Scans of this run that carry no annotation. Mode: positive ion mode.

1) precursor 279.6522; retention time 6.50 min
86.1014 <20> 104.1116 <55> 112.9956 <34> 118.9254 <10> 125.0045 <29>
131.0061 <23> 136.9344 <22> 149.0169 <16> 154.9459 <22> 162.9504 <25>
172.9563 <14> 180.9604 <30> 184.0770 <100> 198.9721 <28> 210.9721 <14>
216.9829 <13> 228.9809 <13> 235.0024 <23>

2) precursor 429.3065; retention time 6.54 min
95.0908 <23> 109.1061 <19> 145.1055 <29> 147.1210 <23> 155.0891 <33>
157.1061 <20> 159.1200 <25> 173.0986 <37> 183.1211 <35> 210.1436 <39>
211.1511 <19> 267.1769 <23> 353.2488 <66> 354.2568 <23> 393.2801 <30>
411.2902 <100> 411.3265 <48> 412.2956 <33>

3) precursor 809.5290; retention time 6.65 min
131.0743 <2> 351.2518 <2> 483.3082 <1> 737.5010 <4> 738.5057 <1>
809.5224 <100>

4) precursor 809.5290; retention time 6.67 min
131.0740 <1> 132.0766 <1> 351.2514 <1> 483.3083 <1> 737.5015 <5>
738.4985 <1> 809.5225 <100>

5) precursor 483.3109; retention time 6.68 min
104.1114 <4> 149.1005 <4> 184.0755 <7> 184.1164 <3> 253.1973 <3>
308.2968 <8> 333.2397 <11> 334.2399 <5> 339.2919 <3> 397.2729 <3>
441.3328 <3> 446.2954 <4> 463.2768 <3> 464.2844 <3> 465.3002 <3>
480.2890 <2> 481.3310 <57> 483.3072 <100>

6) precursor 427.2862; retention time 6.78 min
85.0321 <2> 105.0762 <1> 121.1050 <2> 145.1047 <1> 147.1206 <2>
149.0999 <24> 149.1389 <1> 151.0807 <2> 165.0953 <2> 174.1053 <1>
175.1144 <3> 175.1513 <1> 189.1312 <9> 203.1448 <3> 215.1469 <1>
424.3429 <3> 425.3458 <2> 427.2827 <100>

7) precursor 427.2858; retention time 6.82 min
85.0338 <3> 93.0762 <3> 95.0905 <3> 149.1006 <32> 151.0804 <3>
161.1368 <3> 165.0959 <5> 175.1152 <4> 184.0777 <6> 189.1313 <11>
203.1466 <2> 322.3164 <4> 337.2055 <11> 338.2118 <3> 355.2171 <8>
425.2815 <3> 425.3465 <4> 427.2827 <100>

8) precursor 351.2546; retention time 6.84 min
98.9798 <10> 121.0331 <6> 123.0481 <14> 151.0420 <5> 186.1131 <5>
190.9855 <7> 193.1178 <8> 259.0893 <6> 283.1236 <5> 325.2194 <6>
335.1846 <5> 337.2076 <5> 349.2352 <13> 351.2525 <100>

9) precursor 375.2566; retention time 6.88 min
123.0840 <8> 151.0794 <100> 152.0831 <11> 177.0952 <8> 191.1099 <22>
205.1242 <6> 337.2050 <4>

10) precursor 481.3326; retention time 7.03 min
104.1120 <4> 109.1054 <2> 116.0756 <2> 135.1210 <2> 149.1018 <3>
165.0949 <11> 166.0997 <2> 181.0266 <2> 184.0759 <6> 187.0360 <3>
217.1232 <2> 224.0922 <4> 317.2459 <8> 425.3421 <2> 445.2808 <3>
479.2669 <2> 479.3257 <2> 481.3294 <100>

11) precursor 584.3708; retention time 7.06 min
81.0356 <2> 103.0775 <3> 117.0952 <4> 131.0744 <22> 133.0895 <2>
177.1168 <2> 189.1169 <2> 201.1011 <2> 230.1215 <5> 259.1385 <2>
327.1761 <1> 487.3264 <1> 493.2810 <2> 548.3548 <29> 548.8589 <17>
549.3592 <6> 581.3399 <1> 584.3668 <100>

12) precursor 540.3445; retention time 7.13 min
117.0942 <4> 131.0740 <3> 132.1038 <2> 175.1379 <3> 184.0756 <1>
303.1466 <2> 313.1977 <2> 361.1831 <1> 419.2278 <2> 477.2689 <2>
504.3304 <7> 504.8300 <3> 505.3306 <1> 511.3319 <3> 511.8295 <2>
512.3389 <1> 535.3093 <2> 540.3397 <100>

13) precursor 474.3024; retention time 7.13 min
95.0897 <6> 107.0910 <5> 123.1216 <5> 131.0728 <8> 133.1047 <4>
135.1214 <6> 139.0282 <8> 147.1212 <4> 149.1014 <5> 149.1364 <7>
165.0947 <23> 174.0931 <7> 181.0860 <5> 201.0116 <7> 438.2892 <32>
438.7905 <25> 439.3014 <9> 474.2999 <100>

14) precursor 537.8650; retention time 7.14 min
103.0427 <47> 117.0960 <100> 131.0739 <62> 132.1069 <28> 147.0704 <28>
157.1253 <26> 162.9108 <30> 175.1349 <50> 184.0770 <82> 255.1560 <34>
303.1399 <49> 361.1853 <31> 419.2196 <37> 504.3338 <57> 504.8351 <29>
511.3362 <54> 511.8343 <28> 535.3082 <36>

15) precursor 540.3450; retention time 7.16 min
87.0487 <2> 103.0434 <1> 117.0942 <3> 131.0765 <2> 175.1385 <1>
209.0963 <1> 230.1175 <1> 233.1801 <2> 313.1990 <1> 361.1814 <2>
477.2682 <2> 504.3286 <3> 504.8345 <2> 511.3410 <2> 511.8347 <1>
535.3018 <2> 537.3438 <1> 540.3384 <100>

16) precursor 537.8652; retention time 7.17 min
103.0439 <60> 117.0956 <73> 132.1073 <26> 133.1009 <28> 147.0716 <28>
175.1355 <60> 184.0772 <100> 303.1439 <29> 313.1957 <30> 361.1930 <40>
380.2780 <26> 419.2229 <38> 429.2820 <39> 477.2763 <37> 487.3244 <24>
495.3510 <44> 504.3286 <92> 535.3144 <38>

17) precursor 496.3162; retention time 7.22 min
86.1028 <8> 98.9879 <3> 116.0743 <16> 117.0776 <3> 117.0971 <3>
124.0434 <3> 131.0725 <3> 133.1054 <3> 155.0122 <4> 165.0930 <3>
184.0771 <8> 229.1584 <4> 331.1826 <3> 449.2485 <4> 467.3126 <5>
494.3016 <3> 494.3416 <3> 496.3113 <100>

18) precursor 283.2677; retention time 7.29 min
69.0763 <51> 79.0600 <31> 81.0752 <44> 83.0906 <67> 93.0748 <81>
95.0904 <76> 97.0699 <53> 97.1063 <47> 107.0898 <100> 109.1061 <35>
121.1054 <74> 125.1006 <24> 135.1204 <100> 139.1150 <31> 149.1364 <61>
153.1310 <27> 163.1517 <50> 235.0027 <27>

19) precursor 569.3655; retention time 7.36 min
99.0869 <1> 103.0434 <1> 117.0940 <3> 131.0753 <2> 157.1057 <1>
165.0954 <4> 175.1346 <3> 233.1769 <1> 361.1855 <2> 389.2544 <1>
419.2326 <2> 477.2693 <1> 533.3484 <3> 533.8505 <1> 535.3078 <1>
540.3550 <3> 540.8585 <2> 569.3613 <100>

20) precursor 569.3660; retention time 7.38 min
59.0571 <1> 87.0486 <1> 103.0446 <1> 117.0944 <2> 131.0737 <2>
165.0945 <4> 175.1379 <3> 205.1105 <1> 313.2028 <1> 361.1879 <2>
371.2468 <1> 419.2306 <2> 477.2687 <1> 533.3484 <2> 535.3051 <3>
540.3510 <2> 540.8605 <2> 569.3605 <100>

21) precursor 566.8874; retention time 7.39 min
99.0860 <34> 103.0436 <59> 117.0958 <100> 131.0705 <29> 147.0700 <42>
165.0932 <87> 175.1369 <67> 233.1790 <78> 255.1599 <35> 303.1458 <58>
361.1852 <56> 419.2238 <55> 420.2259 <31> 477.2641 <57> 533.3430 <64>
535.3111 <38> 540.3591 <64> 540.8588 <30>

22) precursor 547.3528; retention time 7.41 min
99.0841 <2> 103.0432 <2> 104.1113 <6> 117.0947 <5> 146.9868 <2>
175.1368 <2> 184.0765 <12> 375.1997 <3> 433.2448 <1> 487.2859 <4>
488.2812 <2> 491.2982 <2> 505.3243 <3> 511.3364 <2> 518.3413 <3>
523.3306 <2> 545.3554 <2> 547.3465 <100>

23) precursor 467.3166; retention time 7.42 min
149.1018 <10> 151.0786 <9> 165.0947 <7> 294.3190 <8> 317.2459 <7>
413.3421 <6> 465.3336 <100> 467.3135 <67>

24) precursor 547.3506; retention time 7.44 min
99.0851 <3> 103.0419 <2> 104.1108 <6> 117.0935 <4> 184.0775 <30>
236.0775 <3> 341.3112 <2> 367.3222 <2> 375.1962 <3> 433.2401 <4>
487.2798 <10> 488.2729 <2> 518.3425 <3> 518.8466 <3> 523.3266 <3>
532.3816 <3> 545.3648 <3> 547.3476 <100>

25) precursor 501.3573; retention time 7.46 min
121.1047 <1> 131.0811 <1> 173.1329 <2> 467.3094 <2> 467.8137 <2>
498.3327 <1> 498.3654 <2> 499.3310 <5> 499.3776 <12> 501.3561 <100>

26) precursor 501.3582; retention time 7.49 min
109.1053 <3> 123.1225 <2> 133.1066 <2> 467.3098 <5> 475.3086 <3>
498.3291 <3> 499.2797 <5> 499.3759 <18> 501.3560 <100>

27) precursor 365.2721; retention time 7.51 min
123.0481 <100> 124.0515 <5> 137.0629 <10> 149.0619 <4> 333.2468 <13>

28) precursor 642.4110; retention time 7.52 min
103.0806 <2> 117.0948 <3> 131.0735 <6> 165.0945 <11> 166.1012 <2>
175.1350 <3> 177.1184 <2> 233.1758 <3> 313.2021 <1> 391.1902 <2>
429.3713 <2> 469.3693 <11> 470.3671 <2> 606.3927 <7> 606.8939 <5>
607.3953 <3> 613.9072 <1> 642.4069 <100>

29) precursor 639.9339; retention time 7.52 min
99.0871 <17> 103.0439 <19> 117.0953 <98> 131.0754 <89> 133.0908 <13>
165.0946 <100> 175.1356 <72> 291.2210 <24> 389.2545 <16> 469.3749 <19>
507.2786 <13> 606.3981 <80> 606.9047 <33> 607.3987 <21> 613.9055 <18>
636.4219 <29> 636.9185 <14> 638.3400 <27>

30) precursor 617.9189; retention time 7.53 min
103.0423 <18> 115.0789 <15> 117.0960 <71> 131.0742 <78> 132.0784 <14>
175.1346 <30> 176.1387 <14> 233.1789 <26> 255.1609 <11> 321.2408 <20>
405.2102 <13> 584.3843 <100> 584.8832 <52> 585.3821 <21> 591.8926 <12>
614.3822 <24> 615.3917 <34> 616.3647 <27>

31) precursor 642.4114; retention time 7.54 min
117.0956 <6> 131.0753 <3> 133.0899 <1> 165.0949 <4> 175.1361 <5>
233.1814 <2> 313.1985 <1> 333.1532 <2> 371.2415 <1> 449.2368 <2>
469.3631 <4> 565.3159 <2> 606.4003 <2> 606.9053 <1> 613.4084 <2>
613.9095 <2> 623.3627 <2> 642.4070 <100>

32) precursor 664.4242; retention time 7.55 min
103.0426 <2> 117.0944 <3> 131.0732 <3> 157.1061 <2> 175.1370 <5>
233.1790 <2> 319.1382 <2> 377.1815 <2> 435.2238 <2> 551.3018 <2>
628.3928 <2> 628.9199 <2> 635.4214 <2> 635.9250 <2> 636.4235 <1>
661.4621 <1> 662.4175 <2> 664.4189 <100>

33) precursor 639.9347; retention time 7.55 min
81.0358 <27> 103.0440 <43> 117.0955 <100> 131.0744 <75> 165.0948 <51>
175.1363 <77> 233.1777 <60> 255.1631 <28> 333.1534 <28> 391.1976 <39>
449.2359 <27> 565.3246 <42> 606.3984 <34> 613.4036 <42> 613.9053 <29>
623.3548 <52> 636.4244 <81> 636.9183 <38>

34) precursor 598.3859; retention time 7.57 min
81.0341 <1> 87.0501 <1> 99.0860 <1> 117.0947 <4> 131.0751 <1>
175.1357 <3> 233.1787 <1> 303.1433 <1> 313.1997 <1> 361.1837 <2>
389.2498 <1> 419.2280 <1> 457.3246 <1> 477.2649 <1> 562.3727 <2>
562.8723 <1> 569.3834 <1> 598.3819 <100>

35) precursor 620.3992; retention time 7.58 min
103.0433 <1> 117.0955 <6> 131.0758 <2> 165.0951 <2> 175.1359 <3>
233.1799 <1> 291.2202 <1> 313.2007 <1> 347.1745 <2> 389.2571 <1>
463.2491 <2> 487.3236 <1> 521.3000 <1> 579.3371 <2> 584.3849 <2>
591.3936 <3> 591.8935 <2> 620.3945 <100>

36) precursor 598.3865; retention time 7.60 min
103.0437 <2> 117.0949 <4> 157.1076 <2> 175.1367 <2> 233.1792 <1>
361.1848 <3> 371.2436 <1> 389.2538 <1> 419.2256 <2> 477.2706 <3>
535.3143 <1> 569.3793 <2> 569.8834 <1> 570.3807 <1> 593.3445 <2>
595.4565 <2> 596.4623 <1> 598.3832 <100>

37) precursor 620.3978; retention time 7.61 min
87.0492 <1> 99.0862 <2> 117.0942 <4> 165.0939 <5> 175.1363 <4>
289.1248 <1> 331.2156 <1> 347.1703 <1> 405.2082 <2> 463.2546 <2>
521.2935 <2> 540.0025 <2> 579.3409 <2> 584.3583 <1> 584.4001 <1>
591.3854 <2> 591.8925 <2> 620.3956 <100>

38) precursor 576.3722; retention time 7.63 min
87.0508 <2> 117.0945 <5> 157.1073 <1> 175.1382 <2> 184.0837 <1>
186.1283 <2> 217.1982 <3> 233.1785 <2> 235.2049 <1> 313.1986 <1>
331.2113 <2> 389.2596 <1> 433.2386 <2> 491.2838 <2> 547.3668 <3>
549.3373 <2> 573.3509 <1> 576.3683 <100>

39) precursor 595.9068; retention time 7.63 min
103.0432 <82> 117.0948 <100> 131.0744 <26> 157.1068 <30> 175.1376 <67>
205.1127 <25> 255.1581 <29> 361.1865 <22> 419.2274 <37> 457.3384 <24>
462.2692 <41> 477.2700 <32> 535.3088 <36> 536.3160 <39> 569.3743 <57>
569.8807 <43> 570.3769 <30> 593.3527 <52>

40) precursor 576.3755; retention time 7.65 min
87.0501 <2> 117.0955 <4> 133.1035 <1> 157.1262 <2> 161.0833 <1>
175.1348 <2> 176.1420 <2> 253.2172 <2> 317.1599 <3> 357.2589 <2>
433.2434 <4> 547.3655 <4> 549.3262 <2> 573.0317 <2> 573.3648 <2>
576.3691 <100>

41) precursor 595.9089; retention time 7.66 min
99.0873 <27> 115.0790 <37> 117.0946 <100> 131.0710 <31> 133.0903 <39>
157.1077 <33> 208.0670 <29> 337.2593 <41> 361.1844 <33> 371.2397 <35>
419.2271 <56> 557.3215 <29> 569.3773 <29> 593.3541 <42> 594.3467 <28>

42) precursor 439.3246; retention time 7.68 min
95.0911 <10> 107.0910 <16> 109.1047 <19> 121.1086 <14> 123.0479 <31>
123.1200 <13> 133.1056 <17> 135.1219 <19> 137.0630 <12> 147.1210 <24>
149.1358 <11> 161.1371 <20> 165.0945 <100> 166.0986 <16> 175.1505 <10>
177.0936 <15> 203.1807 <17> 205.1276 <25>

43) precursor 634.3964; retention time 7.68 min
87.0491 <3> 103.0427 <3> 103.0787 <6> 117.0945 <6> 131.0747 <34>
157.1261 <2> 175.1383 <5> 189.1155 <4> 403.2377 <3> 569.3721 <3>
598.3831 <18> 598.8849 <14> 599.3837 <4> 599.8848 <3> 631.4017 <7>
634.3942 <100>

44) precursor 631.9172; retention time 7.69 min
103.0435 <11> 117.0962 <25> 131.0741 <91> 175.1341 <20> 189.1164 <16>
233.1770 <11> 591.8871 <10> 592.3893 <22> 598.3834 <100> 598.8845 <44>
599.3853 <20> 628.4055 <66> 628.9035 <29> 629.3949 <22>

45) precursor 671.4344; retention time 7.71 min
81.0368 <2> 115.0791 <2> 117.0957 <8> 131.0739 <11> 133.0903 <2>
157.1224 <2> 175.1355 <6> 176.1400 <2> 189.1152 <2> 233.1753 <4>
279.2318 <3> 313.2066 <2> 371.2420 <2> 389.2549 <2> 635.4148 <7>
635.9210 <4> 636.4272 <2> 671.4312 <100>

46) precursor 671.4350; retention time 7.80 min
87.0480 <2> 103.0440 <3> 117.0958 <7> 157.1108 <3> 175.1369 <4>
186.1311 <2> 233.1774 <3> 333.1536 <2> 389.2491 <3> 391.2000 <3>
447.2925 <2> 449.2388 <4> 507.2778 <4> 565.3200 <2> 623.3558 <2>
642.4258 <3> 642.9229 <2> 671.4285 <100>

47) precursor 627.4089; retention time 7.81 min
87.0489 <2> 103.0427 <2> 117.0951 <5> 175.1361 <2> 205.1102 <1>
233.1788 <2> 303.1425 <2> 313.2022 <1> 331.2162 <2> 361.1870 <2>
371.2443 <2> 419.2203 <1> 477.2739 <2> 535.3137 <2> 593.3504 <3>
598.4036 <2> 598.9033 <2> 627.4033 <100>

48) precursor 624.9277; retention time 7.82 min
99.0869 <7> 103.0423 <19> 117.0954 <33> 157.1129 <8> 175.1365 <23>
233.1794 <9> 313.2060 <7> 361.1873 <15> 389.2527 <8> 419.2257 <7>
429.2846 <7> 477.2724 <17> 535.3101 <12> 593.3507 <16> 598.4007 <12>
621.4126 <8> 622.0310 <100> 623.0316 <18>

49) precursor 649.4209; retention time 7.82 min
87.0493 <2> 99.0841 <2> 103.0437 <3> 117.0961 <6> 131.0763 <3>
175.1360 <3> 186.1281 <2> 313.2000 <2> 335.2575 <15> 336.2607 <4>
389.2543 <2> 405.2137 <2> 463.2501 <2> 471.3844 <6> 472.3901 <2>
620.4150 <3> 647.4182 <2> 649.4166 <100>

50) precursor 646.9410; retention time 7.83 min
99.0834 <10> 103.0443 <13> 117.0952 <16> 131.0758 <9> 157.1273 <6>
175.1359 <18> 331.2263 <82> 332.2308 <18> 335.2583 <100> 336.2610 <22>
405.2139 <8> 471.3833 <18> 579.3347 <8> 620.9301 <6> 637.3845 <9>
643.4288 <16> 643.9328 <8> 645.3965 <7>

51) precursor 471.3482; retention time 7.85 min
151.0794 <3> 152.0833 <4> 321.2768 <13> 322.2807 <4> 335.2545 <3>
469.3235 <3> 471.3455 <100>

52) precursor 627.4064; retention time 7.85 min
97.1058 <4> 109.1039 <3> 117.0954 <8> 131.0755 <6> 135.1216 <3>
161.1359 <3> 175.1358 <3> 179.1853 <3> 193.1630 <3> 245.2295 <16>
246.2352 <4> 263.2400 <21> 295.2654 <16> 296.2699 <5> 477.2720 <3>
593.3539 <3> 598.4062 <4> 627.4025 <100>

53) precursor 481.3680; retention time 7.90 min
149.1000 <5> 165.0908 <5> 184.0735 <6> 299.0604 <6> 397.3076 <6>
479.2823 <5> 479.3481 <15> 481.3657 <100>

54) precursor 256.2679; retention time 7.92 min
102.0954 <14> 116.1115 <6> 144.1416 <6> 158.1568 <6> 252.9517 <5>
256.2668 <100>

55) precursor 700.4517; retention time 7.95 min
81.0369 <1> 87.0503 <2> 99.0846 <2> 103.0431 <2> 115.0790 <2>
117.0952 <7> 175.1366 <5> 186.1278 <2> 233.1785 <3> 371.2430 <1>
389.2491 <2> 391.1954 <2> 507.2763 <2> 565.3268 <1> 623.3641 <2>
671.4509 <2> 681.4073 <3> 700.4498 <100>

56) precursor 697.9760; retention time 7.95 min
99.0844 <21> 103.0429 <24> 117.0947 <100> 133.0932 <16> 157.1050 <15>
157.1253 <29> 175.1369 <77> 233.1787 <32> 331.2114 <15> 389.2517 <27>
391.2000 <20> 447.2898 <18> 449.2357 <30> 507.2801 <18> 565.3216 <22>
623.3572 <18> 681.4135 <28> 694.4650 <22>

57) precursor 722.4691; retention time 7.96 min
103.0443 <3> 117.0955 <7> 131.0754 <2> 157.1053 <2> 157.1228 <2>
175.1359 <6> 186.1273 <2> 233.1760 <4> 255.1620 <2> 313.1997 <2>
319.1364 <3> 377.1792 <2> 389.2536 <2> 435.2230 <2> 551.3047 <3>
609.3486 <3> 667.3893 <3> 722.4643 <100>

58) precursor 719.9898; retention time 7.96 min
103.0425 <27> 108.0913 <22> 115.0807 <30> 117.0948 <100> 131.0735 <25>
133.0894 <19> 157.1272 <19> 175.1364 <79> 186.1283 <39> 233.1789 <53>
331.2103 <24> 389.2521 <29> 435.2256 <24> 551.3032 <22> 609.3465 <30>
693.4611 <19> 716.4788 <71> 716.9821 <29>

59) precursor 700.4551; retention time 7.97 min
103.0436 <2> 115.0789 <2> 117.0945 <8> 157.1071 <2> 157.1252 <2>
158.0777 <2> 175.1375 <5> 186.1267 <1> 233.1759 <3> 313.2002 <2>
333.1524 <2> 389.2537 <2> 391.1951 <2> 449.2382 <2> 565.3186 <3>
623.3618 <3> 681.4022 <3> 700.4504 <100>

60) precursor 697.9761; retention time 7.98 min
99.0844 <36> 103.0435 <32> 117.0948 <100> 157.1102 <20> 157.1249 <22>
175.1355 <81> 186.1273 <25> 233.1791 <32> 313.2033 <18> 391.1964 <41>
449.2374 <26> 507.2859 <21> 565.3197 <35> 623.3590 <31> 671.4475 <19>
681.4006 <19> 694.4595 <35> 694.9587 <19>

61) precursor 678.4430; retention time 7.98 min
87.0489 <3> 99.0847 <2> 103.0430 <2> 117.0960 <8> 157.1227 <2>
175.1357 <6> 233.1796 <3> 313.1990 <2> 389.2578 <2> 405.2122 <1>
406.2155 <1> 447.2971 <2> 463.2505 <2> 521.2975 <3> 637.3758 <3>
649.4303 <2> 649.9369 <3> 678.4373 <100>

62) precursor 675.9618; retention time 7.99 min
87.0487 <24> 99.0862 <22> 103.0425 <33> 108.0885 <22> 117.0949 <100>
157.1055 <28> 157.1259 <27> 175.1361 <62> 186.1283 <23> 233.1798 <43>
347.1759 <16> 389.2523 <23> 405.2097 <24> 447.2973 <23> 521.2972 <20>
579.3378 <25> 637.3787 <19> 649.4282 <30>

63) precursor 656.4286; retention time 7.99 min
115.0794 <2> 117.0953 <6> 137.1095 <1> 157.1116 <2> 175.1372 <4>
186.1273 <1> 233.1761 <3> 255.1601 <2> 303.1452 <2> 313.1965 <2>
361.1842 <3> 389.2523 <2> 419.2283 <3> 477.2689 <2> 535.3163 <2>
593.3497 <3> 651.3915 <2> 656.4236 <100>

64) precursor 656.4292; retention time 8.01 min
103.0438 <2> 117.0953 <4> 157.1078 <2> 157.1237 <2> 175.1352 <4>
186.1277 <2> 233.1766 <3> 313.2057 <1> 331.2118 <1> 361.1839 <3>
389.2531 <2> 419.2280 <3> 447.2933 <2> 477.2662 <2> 535.3114 <1>
627.4203 <2> 651.3957 <3> 656.4244 <100>

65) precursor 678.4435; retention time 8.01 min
103.0445 <3> 117.0950 <7> 131.0738 <2> 157.1076 <2> 175.1370 <5>
186.1292 <3> 233.1776 <4> 289.1285 <2> 313.2026 <2> 331.2082 <2>
389.2519 <2> 405.2087 <2> 447.2936 <3> 521.2920 <2> 579.3329 <2>
637.3708 <4> 649.9391 <2> 678.4365 <100>

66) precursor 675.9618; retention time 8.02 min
99.0841 <25> 103.0442 <30> 115.0787 <28> 117.0939 <100> 131.0741 <27>
133.0894 <36> 157.1263 <29> 175.1365 <87> 191.0983 <21> 233.1787 <33>
347.1721 <25> 371.2434 <29> 389.2483 <25> 463.2580 <20> 521.2814 <24>
637.3703 <39> 672.4445 <54> 673.4557 <22>

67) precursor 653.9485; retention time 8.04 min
87.0505 <30> 103.0431 <26> 108.0926 <36> 117.0957 <100> 133.0893 <26>
157.1250 <41> 175.1363 <70> 186.1276 <32> 233.1799 <41> 255.1620 <24>
361.1831 <35> 389.2488 <30> 535.3065 <28> 593.3505 <46> 650.4332 <49>
650.9030 <22> 651.3785 <27> 652.3906 <29>

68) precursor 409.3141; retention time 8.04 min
81.0752 <5> 107.0913 <8> 109.1089 <6> 121.1046 <7> 135.1205 <11>
147.1227 <5> 149.0988 <15> 149.1367 <6> 151.0799 <100> 152.0834 <15>
165.0972 <6> 191.1081 <24> 192.1165 <4> 203.1805 <8> 205.1262 <10>

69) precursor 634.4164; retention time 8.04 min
87.0507 <2> 99.0831 <2> 103.0419 <4> 115.0831 <2> 117.0953 <7>
175.1367 <4> 186.1299 <2> 233.1761 <4> 313.2017 <2> 331.2104 <2>
375.2054 <4> 433.2322 <2> 447.2914 <2> 491.2831 <3> 576.7092 <3>
605.4092 <4> 631.3927 <2> 634.4113 <100>

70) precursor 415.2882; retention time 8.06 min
109.1082 <4> 121.1053 <7> 123.0855 <5> 135.1180 <5> 149.0994 <69>
149.1350 <7> 150.1046 <10> 151.0792 <100> 152.0824 <13> 175.1139 <7>
177.0940 <5> 177.1293 <5> 189.1307 <34> 191.1097 <28> 203.1458 <5>
205.1259 <16> 413.3283 <11>

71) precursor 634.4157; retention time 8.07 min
87.0496 <3> 103.0432 <3> 117.0946 <8> 131.0742 <2> 157.1242 <3>
175.1344 <3> 313.2036 <3> 354.0839 <2> 371.2425 <2> 389.2534 <3>
433.2359 <2> 491.2795 <3> 549.3323 <2> 576.7162 <3> 605.4094 <4>
607.3774 <2> 631.3962 <3> 634.4111 <100>

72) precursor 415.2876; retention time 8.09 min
135.1209 <8> 149.1007 <58> 150.1023 <7> 151.0783 <56> 175.1181 <6>
189.1312 <19> 191.1093 <16> 192.1143 <5> 203.1475 <5> 205.1268 <15>
413.3251 <100>

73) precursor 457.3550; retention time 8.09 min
93.0753 <5> 95.0879 <4> 123.1210 <6> 135.1231 <3> 159.1213 <5>
161.1364 <4> 165.0942 <46> 166.0995 <6> 189.1309 <4> 455.3513 <4>
457.3523 <100>

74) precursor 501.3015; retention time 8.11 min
498.3586 <2> 499.3394 <14> 499.3757 <12> 501.2980 <100>

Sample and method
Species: Mus musculus
MS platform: impact
Health: Chagas disease (infected)
Infection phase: post
Extract: 50% methanol
Material: feces
Method: LC-MS C18 positive ESI, maXis Impact
Treatment: Trypanosoma cruzi infection (CL+Luc)
Time: day 21 post-infection
Latitude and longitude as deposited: 32.84 N, 117.26 W
